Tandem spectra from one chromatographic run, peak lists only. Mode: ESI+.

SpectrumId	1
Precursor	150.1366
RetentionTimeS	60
ProductMz|Relative intensity
90.9758|101
103.0528|39
107.0487|69
119.0704|72
120.0809|206
121.0877|49
122.0971|61
133.8784|35
134.0953|467
135.1039|999
136.1059|152
137.1054|51
143.8654|49
148.1095|152

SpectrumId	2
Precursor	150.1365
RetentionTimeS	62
ProductMz|Relative intensity
93.0663|97
94.0615|71
106.0609|103
116.9280|97
117.0720|108
119.0704|76
120.0798|182
121.0833|67
122.0833|105
134.0940|565
135.1033|999
135.1294|115
136.1052|97
147.9714|94

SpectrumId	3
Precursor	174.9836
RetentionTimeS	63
ProductMz|Relative intensity
89.9480|170
120.9497|199
121.9542|196
122.9489|437
138.9478|728
140.9602|624
142.0142|178
143.9872|190
146.9636|170
150.9587|181
156.9611|999
158.9697|247
168.9669|172
172.9654|223

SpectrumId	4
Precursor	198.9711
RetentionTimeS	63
ProductMz|Relative intensity
96.9340|147
116.9301|173
122.9478|348
134.9408|514
138.9532|431
140.9585|999
150.9536|239
156.9596|436
158.9682|358
168.0653|149
168.9632|215
174.9700|204
175.9705|187
176.9786|341

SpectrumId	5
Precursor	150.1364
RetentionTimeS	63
ProductMz|Relative intensity
105.0728|118
115.0546|197
120.0812|231
121.0832|58
134.0944|999
135.1033|812
136.0703|60
136.1071|373
136.9352|93
137.1076|95
148.1094|107

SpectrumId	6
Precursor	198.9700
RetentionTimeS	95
ProductMz|Relative intensity
89.9650|198
116.9065|201
116.9301|295
122.9464|691
130.0809|228
134.9444|550
138.9504|335
140.9592|483
156.9611|999
157.9610|211
158.9667|221
174.9715|302
175.9843|215
176.9798|700

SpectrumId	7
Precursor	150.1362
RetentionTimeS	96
ProductMz|Relative intensity
107.0775|137
116.9300|177
119.9647|98
120.0805|297
121.0921|126
122.0950|96
134.0966|758
135.1036|999
136.1040|113
136.9796|105
148.1037|105

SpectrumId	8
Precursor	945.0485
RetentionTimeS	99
ProductMz|Relative intensity
353.2779|999
539.2616|692
668.0276|596
691.8463|634
820.7290|519
855.6202|692

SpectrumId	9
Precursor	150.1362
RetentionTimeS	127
ProductMz|Relative intensity
104.0129|68
104.0454|86
106.0054|130
106.0730|134
115.0549|120
116.9326|78
120.0792|229
134.0930|492
134.9424|115
135.1039|999
136.1066|181
138.9505|76

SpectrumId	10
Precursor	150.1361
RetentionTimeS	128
ProductMz|Relative intensity
91.0558|146
106.0670|174
107.0819|69
116.9283|77
120.0813|152
120.8669|36
122.0975|97
134.0957|600
134.9471|65
135.1032|999
135.1391|41
136.1047|178
137.1663|65

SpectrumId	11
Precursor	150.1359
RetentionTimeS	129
ProductMz|Relative intensity
100.9567|93
106.9604|102
115.0528|90
116.9304|100
119.0729|60
120.0819|181
120.9435|71
124.9730|105
132.0749|64
134.0960|275
135.1037|999
136.1055|28
136.9123|77
137.0358|51

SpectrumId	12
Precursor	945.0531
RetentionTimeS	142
ProductMz|Relative intensity
360.0624|999
722.6859|714
756.8666|517
768.1599|803
876.6535|714

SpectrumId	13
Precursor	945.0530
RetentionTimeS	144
ProductMz|Relative intensity
135.0555|999
250.1117|838
704.8259|467
794.3249|644

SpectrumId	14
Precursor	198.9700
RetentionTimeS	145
ProductMz|Relative intensity
120.9541|241
122.9459|573
124.9749|138
125.0038|123
133.9198|157
138.9516|271
140.9559|327
156.9617|133
158.9672|244
174.9720|999
175.9726|217
176.9799|532
178.9164|187
182.9317|128

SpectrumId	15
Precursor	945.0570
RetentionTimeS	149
ProductMz|Relative intensity
622.7885|454
676.7695|635
687.6699|618
738.6296|999
777.0373|527
819.5718|890
916.4260|654
926.8723|581

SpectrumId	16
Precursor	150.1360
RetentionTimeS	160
ProductMz|Relative intensity
94.0633|139
116.9301|170
117.0722|116
118.0670|119
119.0616|99
120.0857|144
121.0854|101
132.0768|142
134.0961|804
134.9420|121
135.1024|999
135.9681|124
136.1051|114
136.9212|131

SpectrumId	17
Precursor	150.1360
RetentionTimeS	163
ProductMz|Relative intensity
91.9809|150
108.0746|148
120.0810|196
121.0834|40
121.1009|48
134.0960|785
135.1029|999
135.9219|50
136.1085|224
136.9820|54
140.9657|86

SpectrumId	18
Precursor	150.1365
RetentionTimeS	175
ProductMz|Relative intensity
91.0538|26
95.0874|41
108.0788|31
117.0552|28
118.0626|26
119.0662|21
120.0809|223
121.0846|91
130.9018|25
134.0966|371
135.1031|999
136.1081|148
148.1122|35

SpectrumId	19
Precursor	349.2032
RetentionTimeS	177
ProductMz|Relative intensity
182.0746|761
215.0247|699
230.9243|836
234.9244|674
249.9517|999
263.0960|612
267.9572|624
269.9252|787
289.1719|637
294.8958|674
300.2100|662
304.8762|749
315.8817|674
320.8959|898

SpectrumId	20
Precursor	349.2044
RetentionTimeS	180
ProductMz|Relative intensity
129.9767|999
153.0550|854
185.8996|941
190.9920|608
195.0398|811
215.0888|681
239.7255|666
248.9771|898
253.8715|608
256.8546|854
287.0503|623
299.9133|796
304.9108|884
309.1582|753

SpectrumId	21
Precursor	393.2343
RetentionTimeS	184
ProductMz|Relative intensity
120.0827|482
142.0194|508
149.0226|999
170.0947|570
171.0356|482
220.9011|464
255.8511|640
266.9450|587
272.8826|535
273.1260|508
277.9491|500
312.3898|561
312.9106|544
337.1139|464

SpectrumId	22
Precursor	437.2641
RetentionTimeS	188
ProductMz|Relative intensity
113.0718|608
204.9631|551
263.8743|700
282.9882|505
306.3755|632
334.8773|735
339.2216|574
341.3692|804
356.3411|666
367.1552|999
375.2225|827
393.8326|746
395.8454|574
409.7770|528

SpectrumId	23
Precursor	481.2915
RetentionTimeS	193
ProductMz|Relative intensity
255.1417|723
267.0848|776
304.8832|973
320.9030|710
338.9983|907
339.0569|815
339.8563|776
353.3647|723
356.8375|723
359.2458|697
380.8723|710
402.8174|723
422.8196|881
452.8652|999

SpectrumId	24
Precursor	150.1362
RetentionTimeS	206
ProductMz|Relative intensity
106.0642|48
116.9279|52
118.0651|41
119.0728|35
120.0798|187
121.0882|42
122.0974|60
132.0816|39
134.0955|588
134.9422|40
134.9655|57
135.1028|999
136.1053|91
148.1154|59

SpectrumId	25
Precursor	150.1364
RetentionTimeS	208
ProductMz|Relative intensity
91.0635|68
93.0685|54
102.0475|61
105.0549|67
106.0619|53
112.9218|53
120.0805|380
121.0807|89
122.0228|47
134.0959|582
134.9384|50
135.1038|999
136.1102|155
148.1148|51

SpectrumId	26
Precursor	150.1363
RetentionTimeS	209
ProductMz|Relative intensity
90.9722|27
91.0577|36
104.0454|38
117.0553|40
118.0630|52
118.9230|35
120.0803|205
120.9368|44
133.1222|34
134.0962|340
134.9396|35
135.1034|999
135.1621|21
136.1062|149

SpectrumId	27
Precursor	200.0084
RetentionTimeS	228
ProductMz|Relative intensity
97.9913|235
101.9469|242
122.9457|449
138.9463|132
139.0068|137
139.9525|146
140.9588|999
155.0386|146
156.9655|137
158.9685|319
174.9726|365
176.9794|290
179.0767|130
194.9884|130

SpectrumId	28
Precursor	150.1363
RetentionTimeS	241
ProductMz|Relative intensity
93.0588|52
100.9506|54
106.0607|49
110.9739|44
116.9347|43
117.0711|51
119.0924|52
120.0816|140
122.0959|48
130.0653|43
134.0968|477
135.1034|999
135.1367|55
136.1081|209

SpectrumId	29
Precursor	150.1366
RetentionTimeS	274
ProductMz|Relative intensity
93.0701|83
103.0511|37
105.0590|39
106.0588|37
107.0716|59
119.0715|44
120.0795|307
121.9744|31
134.0949|711
134.9430|46
134.9772|41
135.1035|999
136.1055|107
145.9765|30

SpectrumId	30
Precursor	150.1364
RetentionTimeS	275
ProductMz|Relative intensity
84.9553|38
91.0539|34
94.0618|33
106.0625|38
107.0731|34
118.0639|62
120.0814|231
121.0843|51
122.0183|30
134.0967|424
135.1040|999
136.1059|127
137.1095|49
138.0885|37

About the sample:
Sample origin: Acropora yongei
Mass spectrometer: maXis
Study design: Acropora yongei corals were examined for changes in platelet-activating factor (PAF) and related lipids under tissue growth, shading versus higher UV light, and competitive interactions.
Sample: material: coral tissue extract; extract: 70% methanol; method: C18 UPLC, positive ESI, maXis Q-TOF
Dataset: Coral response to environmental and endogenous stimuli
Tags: coral, bleaching, growth, ontogeny
Accession: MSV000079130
